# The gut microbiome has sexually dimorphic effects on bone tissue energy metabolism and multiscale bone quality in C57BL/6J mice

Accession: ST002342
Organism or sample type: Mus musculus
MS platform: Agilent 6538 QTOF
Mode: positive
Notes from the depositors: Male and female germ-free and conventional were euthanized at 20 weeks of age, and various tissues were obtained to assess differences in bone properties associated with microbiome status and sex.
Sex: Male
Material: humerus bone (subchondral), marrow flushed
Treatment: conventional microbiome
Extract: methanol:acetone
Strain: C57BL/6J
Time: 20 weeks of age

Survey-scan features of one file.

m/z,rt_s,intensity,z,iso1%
158.959,11,2.2e4,-,-
162.123,11,1.0e4,-,-
124.082,13,7.2e4,-,-
105.951,13,4.3e4,1,3
103.127,13,2.2e4,-,-
138.097,14,1.0e4,-,-
150.123,17,2.0e4,-,-
102.127,18,2.5e5,-,-
122.095,18,1.6e5,-,-
135.001,18,1.0e4,-,-
294.932,22,1.6e4,-,-
643.288,50,6.2e4,-,-
553.251,50,2.3e4,-,-
694.393,50,1.4e4,-,-
453.312,50,1.3e4,-,-
425.281,50,1.2e4,-,-
708.504,50,9.8e3,-,-
659.281,51,3.3e4,1,37
682.358,51,1.9e4,-,-
343.216,52,3.6e4,-,-
419.179,52,1.6e4,-,-
359.216,54,1.3e5,-,-
521.299,54,6.0e4,-,-
383.215,54,3.5e4,-,-
477.279,54,3.4e4,-,-
433.251,54,1.1e4,-,-
637.383,55,1.0e4,-,-
105.951,56,1.0e4,-,-
560.407,59,2.2e6,1,32
516.380,59,1.1e6,1,32
460.262,59,1.0e6,1,27
472.353,59,4.7e5,1,34
625.385,60,3.4e6,1,33
581.354,60,2.6e6,1,33
604.438,60,2.2e6,1,36
537.333,60,2.1e6,1,28
648.459,60,1.8e6,1,35
493.306,60,1.2e6,1,27
576.401,60,8.9e5,1,35
851.391,60,7.3e5,1,52
415.208,60,5.6e5,1,27
532.379,60,4.3e5,1,35
449.279,60,3.5e5,1,27
639.395,60,1.6e5,-,-
119.082,60,1.5e5,-,-
488.352,60,1.4e5,-,-
400.334,60,1.3e5,-,-
641.358,60,1.3e5,-,-
405.255,60,1.2e5,-,-
595.374,60,1.2e5,-,-
662.473,60,9.4e4,-,-
268.205,60,8.2e4,-,-
632.467,60,7.9e4,-,-
530.303,60,7.2e4,-,-
588.436,60,5.2e4,-,-
544.411,60,4.0e4,-,-
669.410,62,2.2e6,1,35
245.133,62,1.7e6,1,11
620.428,62,1.2e6,1,37
289.155,62,7.7e5,1,14
438.187,62,3.5e5,1,19
124.086,62,1.8e5,-,-
683.421,62,1.4e5,-,-
488.290,62,1.3e5,1,34
676.493,62,1.1e5,-,-
136.110,62,7.7e4,-,-
103.074,62,5.7e4,-,-
100.109,62,4.0e4,-,-
664.453,63,1.3e6,1,37
122.095,63,3.1e5,1,16
685.386,63,1.5e5,1,36
720.515,63,1.2e5,-,-
437.307,63,4.6e4,-,-
312.230,65,2.0e5,-,-
453.164,66,8.0e4,-,-
722.495,66,6.3e4,-,-
313.239,66,3.7e4,-,-
728.453,66,3.6e4,-,-
713.437,67,1.0e6,1,39
708.476,67,7.5e5,1,40
102.127,67,3.3e5,1,8
729.410,67,1.3e5,1,40
764.539,67,5.0e4,-,-
751.526,67,3.0e4,-,-
736.510,69,1.0e6,-,-
738.521,69,1.0e5,-,-
628.336,69,3.8e4,-,-
231.117,69,2.7e4,-,-
176.025,70,3.0e4,-,-
688.513,70,2.8e4,-,-
553.308,70,2.3e4,-,-
766.521,71,3.3e4,-,-
574.424,71,3.0e4,-,-
794.551,73,5.9e4,1,47
773.431,73,4.8e4,1,51
754.513,74,3.3e4,-,-
243.117,74,2.4e4,-,-
618.446,75,5.9e4,1,39
578.406,75,2.1e4,-,-
604.438,77,1.7e6,1,36
780.536,77,7.9e5,1,43
556.437,77,3.0e4,-,-
356.256,78,8.4e4,-,-
732.542,78,2.8e4,-,-
648.459,80,2.6e6,1,35
192.155,80,4.9e5,1,11
174.143,80,2.5e5,-,-
662.473,80,1.2e5,1,41
267.056,80,6.5e4,-,-
393.219,80,4.4e4,-,-
156.135,80,4.2e4,-,-
474.252,80,3.7e4,-,-
116.102,80,3.2e4,-,-
265.076,80,3.1e4,-,-
175.150,80,2.7e4,-,-
444.272,80,2.5e4,-,-
634.445,80,2.4e4,-,-
400.250,80,2.3e4,-,-
838.573,81,5.6e4,1,50
600.460,81,3.5e4,-,-
134.113,81,3.0e4,-,-
642.362,81,2.7e4,-,-
824.562,82,5.0e5,1,43
706.497,82,1.0e5,1,48
321.123,82,4.1e4,-,-
275.107,82,3.2e4,-,-
692.488,84,1.8e6,1,39
319.132,84,4.4e4,-,-
720.515,84,2.1e4,-,-
669.410,85,8.5e5,1,36
664.453,85,5.9e5,1,40
685.386,85,1.2e5,1,39
683.421,85,4.7e4,-,-
192.020,85,3.7e4,-,-
678.466,85,3.4e4,-,-
817.457,85,3.4e4,1,48
644.488,85,3.0e4,-,-
533.101,85,2.9e4,-,-
333.182,86,3.9e4,-,-
275.141,86,2.0e4,-,-
287.059,88,2.7e4,-,-
776.568,88,1.6e4,-,-
289.036,89,1.0e5,1,12
750.525,89,7.3e4,1,44
204.118,89,3.1e4,-,-
418.076,89,2.8e4,-,-
628.336,89,2.6e4,-,-
882.602,89,1.7e4,-,-
737.520,90,3.7e5,-,-
722.495,90,3.9e4,-,-
555.085,90,3.0e4,-,-
440.060,90,2.6e4,-,-
739.523,90,1.8e4,-,-
708.476,92,5.2e5,1,43
729.410,92,1.1e5,1,37
868.586,92,9.8e4,1,48
727.449,92,7.0e4,1,40
195.117,92,1.6e4,-,-
713.437,93,1.1e6,1,40
174.010,93,6.0e4,-,-
319.169,93,2.3e4,-,-
243.117,93,1.7e4,-,-
160.127,94,2.4e4,-,-
660.478,94,1.4e4,-,-
840.558,96,7.1e4,-,-
861.487,96,2.2e4,1,49
173.076,97,3.8e4,-,-
465.222,97,1.5e4,-,-
766.521,99,3.1e4,1,46
391.188,99,1.2e4,-,-
771.478,100,8.2e4,1,43
773.440,100,6.5e4,1,47
757.458,101,1.1e6,1,41
752.509,101,3.5e5,1,45
245.133,101,2.4e4,-,-
709.467,104,3.0e4,1,38
704.511,104,1.1e4,-,-
537.333,104,1.1e4,-,-
435.215,107,1.2e4,-,-
217.097,108,9.8e5,1,10
509.252,108,1.3e4,-,-
815.500,111,7.4e4,1,44
825.571,111,5.9e4,-,-
884.587,111,2.4e4,1,51
810.551,111,1.6e4,1,55
796.533,112,1.5e5,1,50
801.487,114,9.0e5,1,43
753.492,115,3.6e4,1,44
363.155,115,3.1e4,-,-
175.016,115,1.8e4,-,-
218.170,115,1.6e4,-,-
399.006,115,1.2e4,-,-
463.049,115,1.1e4,-,-
197.001,116,2.7e5,1,7
123.054,116,1.8e5,1,9
203.011,116,5.0e4,-,-
239.142,116,4.9e4,-,-
284.203,116,4.6e4,-,-
407.182,116,3.5e4,-,-
912.616,116,2.2e4,1,55
329.043,116,1.3e4,-,-
371.011,116,1.1e4,-,-
327.052,116,1.1e4,-,-
392.999,118,1.2e4,-,-
429.163,119,1.6e4,-,-
301.122,119,1.2e4,-,-
112.072,119,1.2e4,-,-
218.982,120,7.9e4,-,-
414.981,120,1.5e4,-,-
553.275,120,1.2e4,-,-
479.241,120,1.0e4,-,-
859.529,122,6.7e4,1,48
841.555,122,3.5e4,1,38
845.516,123,6.6e5,1,46
434.250,123,8.4e4,2,43
286.971,123,1.3e4,-,-
261.437,124,1.0e4,-,-
261.128,126,2.8e6,1,10
153.039,126,8.7e4,-,-
138.101,126,7.3e4,-,-
797.515,126,3.9e4,1,41
110.031,126,3.7e4,-,-
135.001,126,3.2e4,-,-
152.115,126,1.6e4,-,-
136.013,126,1.5e4,-,-
283.172,129,1.1e4,-,-
328.230,130,2.2e4,-,-
371.943,130,1.3e4,-,-
303.959,130,1.1e4,-,-
463.274,131,2.5e4,2,56
473.193,131,2.4e4,-,-
885.567,131,2.0e4,1,51
152.102,131,1.5e4,-,-
597.302,131,1.0e4,-,-
903.555,133,5.1e4,1,50
451.212,133,2.4e4,-,-
889.538,134,3.7e5,1,48
214.136,134,2.0e5,1,11
456.264,134,1.8e5,2,47
203.046,134,6.0e4,-,-
104.990,134,2.2e4,-,-
438.187,134,1.1e4,-,-
136.045,134,9.9e3,-,-
305.154,137,1.3e6,1,13
841.536,137,3.1e4,1,44
233.061,137,3.0e4,-,-
432.267,137,1.7e4,2,53
345.145,139,2.0e4,-,-
517.218,141,2.3e4,-,-
977.593,142,4.3e4,1,56
372.252,142,2.6e4,-,-
495.231,142,2.0e4,-,-
485.282,144,3.7e4,2,59
351.180,144,2.8e4,-,-
947.577,144,2.3e4,1,60
933.562,145,1.4e5,1,50
107.965,145,8.4e4,-,-
243.936,145,4.1e4,-,-
260.925,145,1.1e4,-,-
478.275,146,2.0e5,2,53
102.088,146,1.9e5,1,7
120.101,146,1.7e5,1,7
475.799,146,1.5e4,-,-
298.340,146,1.3e4,-,-
929.592,146,1.3e4,-,-
160.127,148,3.4e4,-,-
486.264,148,1.8e4,-,-
949.537,148,1.7e4,1,57
349.176,149,1.1e6,-,-
350.184,149,1.7e5,-,-
454.276,149,3.5e4,2,45
101.058,149,1.3e4,-,-
365.153,150,1.1e5,1,16
327.197,150,1.6e4,-,-
304.292,150,1.4e4,-,-
332.325,150,1.3e4,-,-
123.088,152,6.0e5,-,-
529.310,153,2.2e4,2,61
270.975,153,1.1e4,-,-
158.959,154,1.8e4,-,-
453.157,154,1.1e4,-,-
522.300,156,7.5e4,2,53
226.948,156,5.3e4,-,-
507.300,156,4.0e4,2,54
508.774,156,3.6e4,2,56
234.976,156,2.3e4,-,-
340.355,156,1.9e4,-,-
515.282,156,1.7e4,2,48
416.278,156,1.5e4,-,-
539.262,156,1.4e4,-,-
500.290,157,1.7e5,2,51
508.280,157,6.4e4,2,65
212.997,157,1.4e4,-,-
242.922,157,1.1e4,-,-
138.097,159,6.5e4,-,-
497.812,159,2.4e4,-,-
993.567,159,2.1e4,1,50
312.322,159,1.1e4,-,-
214.248,160,3.3e4,-,-
498.806,160,2.1e4,-,-
258.275,160,1.8e4,-,-
284.290,160,1.5e4,-,-
372.238,160,1.2e4,-,-
393.206,161,9.8e5,1,18
230.245,161,5.1e4,1,16
476.292,161,4.4e4,2,50
388.249,161,2.9e4,1,23
316.980,161,2.1e4,-,-
371.219,161,1.7e4,-,-
484.279,161,1.6e4,2,76
104.104,163,1.3e6,1,5
409.178,163,3.8e5,1,16
202.987,163,8.0e4,1,10
218.962,163,2.8e4,-,-
407.014,163,1.2e4,-,-
181.007,164,1.7e5,1,8
130.155,164,1.5e4,-,-
313.048,165,4.0e4,-,-
583.285,167,9.9e3,-,-
159.025,169,7.0e4,1,8
119.032,169,2.7e4,-,-
537.293,169,1.8e4,2,65
140.103,169,1.5e4,-,-
137.041,171,5.1e5,1,7
196.982,171,5.0e4,-,-
291.062,171,4.8e4,1,15
110.031,171,2.9e4,-,-
519.823,171,1.6e4,-,-
387.133,171,1.3e4,-,-
530.287,172,7.2e4,2,56
538.277,172,3.1e4,2,55
212.951,172,2.2e4,-,-
560.292,172,1.7e4,-,-
329.018,172,1.6e4,-,-
307.041,172,1.5e4,-,-
234.934,172,1.1e4,-,-
453.201,174,7.6e5,1,19
432.274,174,6.6e4,1,20
137.106,174,2.9e4,-,-
415.250,174,1.5e4,-,-
514.280,174,1.1e4,2,64
437.227,175,8.1e5,1,19
506.290,175,3.4e4,2,57
319.132,175,1.3e4,-,-
536.286,176,1.2e4,2,53
315.156,179,1.4e4,-,-
400.334,179,1.1e4,-,-
138.101,180,1.1e5,1,9
124.082,182,8.7e5,1,9
371.159,182,2.5e4,-,-
357.143,182,1.7e4,-,-
559.312,182,1.4e4,2,61
551.322,182,1.4e4,2,59
212.140,182,1.3e4,-,-
244.072,184,7.1e4,1,11
552.302,184,4.7e4,2,53
544.313,184,4.3e4,2,62
560.794,184,1.0e4,-,-
363.155,186,5.5e4,1,15
476.299,186,4.1e4,1,24
336.064,186,1.2e4,-,-
226.152,186,1.0e4,-,-
205.063,187,6.7e4,-,-
379.127,187,1.6e4,-,-
320.090,187,1.2e4,-,-
166.128,187,1.1e4,-,-
481.253,188,8.2e5,1,20
497.230,188,5.3e5,1,22
520.315,188,4.1e4,2,51
528.302,188,3.5e4,2,52
227.048,188,2.8e4,-,-
549.241,190,1.8e4,-,-
234.976,191,1.3e4,-,-
407.182,197,5.6e4,1,22
156.100,197,2.7e4,-,-
423.154,197,2.4e4,-,-
581.321,197,1.2e4,2,65
574.315,198,2.6e4,2,64
566.325,198,2.5e4,1,22
582.302,198,1.2e4,2,66
520.323,199,1.8e4,1,32
525.285,202,5.4e5,-,-
105.951,202,9.7e4,1,7
542.327,202,4.5e4,2,41
550.318,202,3.6e4,2,52
593.272,202,2.5e4,1,27
242.922,202,2.3e4,-,-
558.301,202,1.3e4,2,64
596.325,202,1.2e4,2,60
541.259,203,3.9e5,-,-
103.952,203,2.0e5,-,-
526.282,203,1.4e5,1,22
542.254,203,8.7e4,1,54
148.110,203,2.9e4,-,-
453.157,203,1.2e4,-,-
226.948,205,4.6e4,-,-
593.263,205,2.4e4,1,29
572.325,205,2.2e4,2,64
158.959,205,1.5e4,-,-
138.126,206,5.0e4,-,-
